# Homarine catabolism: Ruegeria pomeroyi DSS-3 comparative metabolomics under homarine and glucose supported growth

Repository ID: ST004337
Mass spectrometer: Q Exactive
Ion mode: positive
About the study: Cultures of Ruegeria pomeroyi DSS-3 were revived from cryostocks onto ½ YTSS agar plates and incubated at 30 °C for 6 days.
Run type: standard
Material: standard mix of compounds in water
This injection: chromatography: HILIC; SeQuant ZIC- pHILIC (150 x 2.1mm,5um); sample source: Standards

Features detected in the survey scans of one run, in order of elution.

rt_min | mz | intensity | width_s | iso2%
1.64 | 235.2002 | 3.4e4 | 9 | -
1.64 | 141.0910 | 3.3e4 | 16 | -
1.64 | 316.1755 | 3.1e4 | 19 | -
1.64 | 169.1224 | 3.0e4 | 24 | -
1.64 | 266.2425 | 2.7e4 | 8 | -
1.64 | 493.3272 | 2.6e4 | 57 | -
1.64 | 199.1694 | 2.5e4 | 69 | -
1.64 | 109.0652 | 2.3e4 | 13 | -
1.64 | 125.0599 | 2.3e4 | 7 | -
1.64 | 199.1805 | 2.2e4 | 9 | -
1.65 | 216.1231 | 1.4e5 | 12 | -
1.65 | 197.1649 | 7.8e4 | 13 | -
1.65 | 192.1384 | 4.6e4 | 20 | -
1.65 | 205.0844 | 3.8e4 | 9 | -
1.65 | 296.1702 | 3.1e4 | 8 | -
1.65 | 202.1438 | 2.9e4 | 31 | -
1.65 | 66.0346 | 2.9e4 | 22 | -
1.67 | 257.0422 | 1.9e5 | 7 | -
1.67 | 239.0890 | 1.6e5 | 14 | -
1.67 | 133.0495 | 1.3e5 | 4 | -
1.67 | 60.0582 | 6.3e4 | 83 | -
1.67 | 198.1853 | 5.7e4 | 34 | -
1.67 | 278.1235 | 5.6e4 | 10 | -
1.67 | 259.1291 | 4.5e4 | 10 | -
1.67 | 200.1282 | 4.2e4 | 11 | -
1.67 | 199.0965 | 3.9e4 | 16 | -
1.67 | 153.0911 | 3.9e4 | 22 | -
1.67 | 282.1811 | 3.3e4 | 20 | -
1.67 | 209.1642 | 2.9e4 | 11 | -
1.67 | 144.1383 | 2.8e4 | 18 | -
1.67 | 175.0629 | 2.7e4 | 15 | -
1.67 | 475.2970 | 2.6e4 | 39 | -
1.67 | 104.0373 | 2.5e4 | 25 | -
1.68 | 102.0554 | 1.7e5 | 12 | -
1.68 | 165.1949 | 1.0e5 | 10 | -
1.68 | 197.1174 | 6.2e4 | 15 | -
1.68 | 283.2491 | 3.4e4 | 10 | -
1.68 | 227.1543 | 2.5e4 | 11 | -
1.68 | 438.2124 | 2.4e4 | 8 | -
1.68 | 150.0268 | 2.3e4 | 8 | -
1.68 | 162.1278 | 2.3e4 | 32 | -
1.70 | 133.0497 | 2.1e5 | 5 | -
1.70 | 226.1995 | 7.1e4 | 17 | -
1.70 | 482.2820 | 3.6e4 | 11 | -
1.70 | 202.1074 | 3.1e4 | 16 | -
1.70 | 124.0759 | 2.9e4 | 18 | -
1.70 | 280.1390 | 2.9e4 | 6 | -
1.70 | 168.1231 | 2.5e4 | 16 | -
1.70 | 161.1697 | 2.2e4 | 8 | -
1.70 | 245.0956 | 2.2e4 | 10 | -
1.72 | 227.0889 | 2.2e5 | 10 | -
1.72 | 205.1071 | 1.1e5 | 8 | -
1.72 | 245.1022 | 6.9e4 | 11 | -
1.72 | 223.0457 | 5.1e4 | 7 | -
1.72 | 215.1279 | 3.8e4 | 13 | -
1.72 | 216.0950 | 2.9e4 | 18 | -
1.72 | 185.0809 | 2.9e4 | 5 | -
1.72 | 144.0655 | 2.8e4 | 10 | -
1.72 | 212.0742 | 2.7e4 | 9 | -
1.72 | 432.2378 | 2.7e4 | 9 | -
1.72 | 183.1017 | 2.6e4 | 29 | -
1.73 | 103.0394 | 1.4e5 | 13 | -
1.73 | 151.1792 | 1.0e5 | 11 | -
1.73 | 95.0860 | 8.9e4 | 26 | -
1.73 | 131.0898 | 5.5e4 | 18 | -
1.73 | 285.0946 | 4.5e4 | 9 | -
1.73 | 302.1962 | 4.1e4 | 8 | -
1.73 | 73.0655 | 4.0e4 | 24 | -
1.73 | 230.1752 | 3.8e4 | 12 | -
1.73 | 186.1126 | 3.4e4 | 15 | -
1.73 | 243.2067 | 3.3e4 | 134 | -
1.73 | 244.2636 | 3.2e4 | 133 | -
1.73 | 194.0794 | 3.2e4 | 9 | -
1.73 | 230.1022 | 2.8e4 | 4 | -
1.73 | 259.1567 | 2.5e4 | 10 | -
1.73 | 111.0444 | 2.5e4 | 15 | -
1.73 | 237.1099 | 2.2e4 | 15 | -
1.75 | 277.1282 | 2.0e5 | 7 | -
1.75 | 271.0578 | 1.8e5 | 7 | -
1.75 | 291.1550 | 1.4e5 | 7 | -
1.75 | 294.1545 | 1.4e5 | 9 | -
1.75 | 157.1336 | 9.6e4 | 11 | -
1.75 | 191.0914 | 9.2e4 | 7 | -
1.75 | 322.1860 | 8.4e4 | 10 | -
1.75 | 176.1283 | 7.3e4 | 6 | -
1.75 | 98.0605 | 6.3e4 | 26 | -
1.75 | 315.0840 | 6.2e4 | 8 | -
1.75 | 153.0521 | 5.1e4 | 7 | -
1.75 | 149.1173 | 3.9e4 | 12 | -
1.75 | 212.1645 | 3.1e4 | 9 | -
1.75 | 168.1384 | 2.9e4 | 13 | -
1.75 | 487.1783 | 2.8e4 | 4 | -
1.75 | 206.0430 | 2.6e4 | 6 | -
1.75 | 159.0653 | 2.6e4 | 10 | -
1.75 | 112.1124 | 2.2e4 | 18 | -
1.75 | 186.1853 | 1.9e4 | 6 | -
1.76 | 298.0284 | 1.2e5 | 6 | -
1.76 | 120.0658 | 1.1e5 | 7 | -
1.76 | 380.1915 | 5.3e4 | 8 | -
1.76 | 172.0969 | 4.4e4 | 13 | -
